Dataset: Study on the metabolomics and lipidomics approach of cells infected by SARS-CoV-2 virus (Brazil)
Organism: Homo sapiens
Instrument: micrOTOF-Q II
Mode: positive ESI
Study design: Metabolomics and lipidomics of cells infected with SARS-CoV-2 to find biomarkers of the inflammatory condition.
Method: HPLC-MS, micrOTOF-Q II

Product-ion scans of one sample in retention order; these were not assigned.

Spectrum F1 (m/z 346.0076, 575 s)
302.0182 100
112.0966 69
111.0865 32
97.0694 30
99.0868 27
303.0193 23
327.3465 19
258.0255 18
116.9440 17
346.0027 16
132.9747 15
82.9386 9
262.2586 8
172.0306 8
265.2462 8
129.9726 6
259.0288 6
284.0985 6

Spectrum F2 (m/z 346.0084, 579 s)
302.0210 100
112.1064 43
303.0245 40
97.0710 17
111.0893 16
258.0316 16
258.1098 14
113.0586 11
96.9651 10
100.1155 10
95.0416 10
99.0988 10
129.9880 9
102.0825 8
130.9832 7
159.0220 6
287.9103 6
125.9774 4

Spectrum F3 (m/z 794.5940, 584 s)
794.6052 100
104.0978 22
655.5529 22
737.4231 11
781.5781 10
342.2793 8
654.5498 8
656.5744 8
730.6339 8
263.2643 8
780.5491 7
439.2433 6
448.0590 6
554.6262 6
508.3591 6
780.2545 6
436.1983 5
653.5426 5

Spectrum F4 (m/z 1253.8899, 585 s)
496.3345 100
758.5635 67
1253.8939 48
759.5684 25
497.3436 22
104.1039 19
760.5729 8
478.3284 6
184.0767 6
498.3476 4
510.3474 3

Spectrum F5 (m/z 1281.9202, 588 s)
496.3375 100
786.5965 50
1281.9316 43
497.3383 27
104.1035 20
787.5949 19
784.5804 13
184.0758 13
1279.9125 13
788.6048 12
785.5893 7
478.3275 6
498.3415 5
789.6224 4

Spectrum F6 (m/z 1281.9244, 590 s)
496.3362 100
786.5944 51
1281.9310 34
497.3412 25
787.5992 23
784.5763 16
104.1031 16
1279.9089 12
184.0768 12
788.6042 12
785.5782 7
478.3231 5
510.3528 4
789.6140 3
498.3419 3

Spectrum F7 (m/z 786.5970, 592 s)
786.5972 100
184.0765 13
124.9973 10
104.1027 3
86.0900 1
125.9993 1
98.9747 1

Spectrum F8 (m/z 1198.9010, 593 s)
496.3322 100
1198.9001 85
497.3338 19
703.5723 19
184.0747 17
498.3470 9
704.6024 9
104.1042 7
705.5526 7
758.5526 7
478.3244 6
685.5397 6
105.1051 3
1195.7760 3

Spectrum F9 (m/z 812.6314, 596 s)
812.6288 100
124.9982 16
184.0689 11
758.5532 6
104.1048 5
802.4902 5
496.3420 4
459.2399 4
460.2133 4
518.3307 3
346.0058 3
347.0020 3
795.6309 2
604.5896 2
137.1761 2
535.4577 2
605.5499 2
418.9580 2

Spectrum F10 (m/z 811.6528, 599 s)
811.6485 100
124.9981 52
184.0745 27
98.9808 18
794.6649 8
496.3192 7
758.5795 7
629.6137 6
714.4676 6
506.3755 6
598.4001 6
522.3630 6
611.2336 5
104.1008 5
518.3101 5
552.6227 5
95.0774 5
186.0665 5

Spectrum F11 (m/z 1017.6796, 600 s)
1017.6763 100
496.3341 76
104.1020 76
522.3582 49
497.3381 26
523.3534 24
504.3429 9
478.3215 8
524.3755 7
105.1062 7
479.3520 4
788.5474 3
498.3386 3
184.0730 3
505.3421 3
125.0025 3
506.3411 3
762.0284 3

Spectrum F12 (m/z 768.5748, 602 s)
768.5762 100
627.5295 41
628.5325 31
766.5731 16
124.9965 8
629.5296 7
184.0723 6
625.5172 4
341.2953 3
626.5104 3
758.5620 2
330.2778 2
378.2730 2
98.9729 1

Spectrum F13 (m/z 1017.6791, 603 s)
1017.6775 100
496.3417 65
104.1058 65
522.3459 38
497.3384 23
523.3439 16
498.3329 13
504.3346 13
726.5449 9
544.3217 8
339.2958 8
758.5806 6
780.5384 6
597.4858 6
786.6057 5
478.3329 5
706.4103 5
524.3762 5

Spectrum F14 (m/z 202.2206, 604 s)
142.1576 100
100.1086 80
144.1711 15
101.1091 8
141.0782 4
143.1778 4

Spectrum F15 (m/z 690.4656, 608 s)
690.4706 100
503.2969 12
688.5069 9
124.9950 8
345.9994 3
535.2900 2
574.3465 2
625.1694 2
129.0637 2
504.2836 2
576.2667 2
350.2422 2
587.5350 2
675.4302 2
117.0158 2
552.5057 2
645.0399 2
468.8401 2

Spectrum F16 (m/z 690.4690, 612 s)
690.4652 100
503.2957 9
688.5063 9
504.2997 8
125.0025 6
184.0742 5
647.0209 3
97.0685 3
93.0608 2
266.1744 2
671.5114 2
126.0065 2
595.3294 2
346.0094 2
476.3704 2
199.1652 2
612.4971 2
424.0035 2

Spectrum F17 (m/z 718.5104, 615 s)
718.5037 100
575.5025 42
576.5004 21
716.4837 20
577.5089 16
125.0011 9
184.0850 6
715.4681 5
578.5229 4
455.3186 3
109.0949 2
325.2794 2
582.9515 2
98.9747 2
105.0589 2
119.0881 2
456.2620 2
465.3680 2

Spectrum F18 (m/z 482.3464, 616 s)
341.3046 100
104.1059 88
480.3398 31
124.9946 22
342.3116 17
98.9787 16
95.0819 12
421.2512 11
105.1083 10
310.3110 8
299.2829 5
401.3158 5
449.3620 4
429.3468 4
350.9998 4
265.2285 4
334.2445 4
313.2081 3

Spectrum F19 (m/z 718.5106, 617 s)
718.5064 100
575.5037 39
716.4844 20
576.4965 17
577.5134 9
104.1044 7
184.0755 6
578.4995 4
125.0012 3
630.3900 3
715.4817 3
98.9830 2
465.3337 2
460.2836 2
86.0890 2
715.7768 2
123.1085 2
425.3836 2

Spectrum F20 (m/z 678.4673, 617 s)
678.4694 100
676.4479 20
184.0678 8
124.9954 7
364.2462 2
626.6980 2
483.8777 2
291.0768 2
104.1085 2
675.4584 2
275.1909 2
659.4319 2
600.4890 2
676.6410 2
531.5156 2
407.0397 2
507.2965 2
364.8224 2

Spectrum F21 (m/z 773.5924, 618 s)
773.5858 100
385.2758 15
184.0739 11
392.2784 8
125.0111 6
634.6393 4
387.2926 4
372.1199 4
635.3992 4
637.5587 3
390.2711 3
695.5477 3
730.4402 3
759.5348 3
636.5161 3
664.5550 3
267.1689 3
433.2767 3

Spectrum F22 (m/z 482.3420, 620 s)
341.2997 100
104.1074 48
124.9996 12
342.2982 12
480.3358 9
310.3058 8
429.3183 6
421.2626 6
427.3084 5
98.9802 4
343.3077 4
184.0822 3

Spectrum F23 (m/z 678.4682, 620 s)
678.4640 100
676.4497 21
124.9933 5
675.4951 4
104.0970 3
184.0692 3
98.9760 2
424.2135 2
387.1588 2
654.4362 2
109.1090 2
658.5187 2
420.3273 2
524.3502 2
659.3780 2
578.3080 2
97.0466 2
481.3105 2

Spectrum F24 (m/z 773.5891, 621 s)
773.5870 100
124.9937 22
385.2621 18
395.3025 8
184.0641 7
711.4420 6
340.2839 6
392.2891 6
744.5282 5
466.3152 5
323.9928 4
758.5611 4
666.4775 4
715.5875 4
86.0900 4
636.5167 4
742.5640 4
493.3503 4

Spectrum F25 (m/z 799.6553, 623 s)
799.6631 100
124.9990 27
184.0636 17
782.5378 16
322.3025 16
510.3404 12
758.5801 12
104.0934 12
302.0248 12
151.1045 11
484.3027 11
285.0169 11
620.4579 10
673.4338 10
283.3279 9
632.5124 9
340.0577 9
624.5661 9

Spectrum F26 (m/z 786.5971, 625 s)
786.5978 100
184.0769 13
124.9970 11
104.1043 3
98.9790 1
126.0027 1

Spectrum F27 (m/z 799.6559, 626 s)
799.6452 100
541.4172 16
184.0719 11
125.0060 11
796.4745 10
620.5211 10
91.0442 9
795.5018 8
283.9940 8
771.5015 7
104.1086 6
743.4290 6
794.4936 6
758.5562 6
350.8378 6
599.3744 6
798.0770 5
542.3997 5

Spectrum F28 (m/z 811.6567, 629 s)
811.6600 100
184.0809 50
125.0003 28
104.1096 26
423.2873 8
756.5356 6
524.3635 6
105.1000 4
626.8773 4
167.0324 3
630.5338 3
141.1659 3
185.0722 3
494.2094 3
807.9265 3
265.2710 3
768.6025 3
810.0383 3

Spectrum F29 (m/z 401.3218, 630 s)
277.2155 100
295.2247 69
365.3134 45
107.0878 32
95.0812 25
262.2481 22
347.2870 19
281.2123 17
399.2289 16
113.1087 15
141.1212 14
98.9952 14
129.0182 14
384.2686 14
98.0980 14
241.9105 13
100.1329 12
348.3024 12

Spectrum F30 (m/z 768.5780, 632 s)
768.5875 100
766.5704 38
627.5328 31
628.5428 16
124.9999 12
184.0760 11
625.5209 5
629.5461 4
104.1098 4
626.5129 4
341.3081 3
98.9804 2
61.0463 2
342.3174 2
758.5204 2
766.8787 2
756.5230 2
119.0827 1
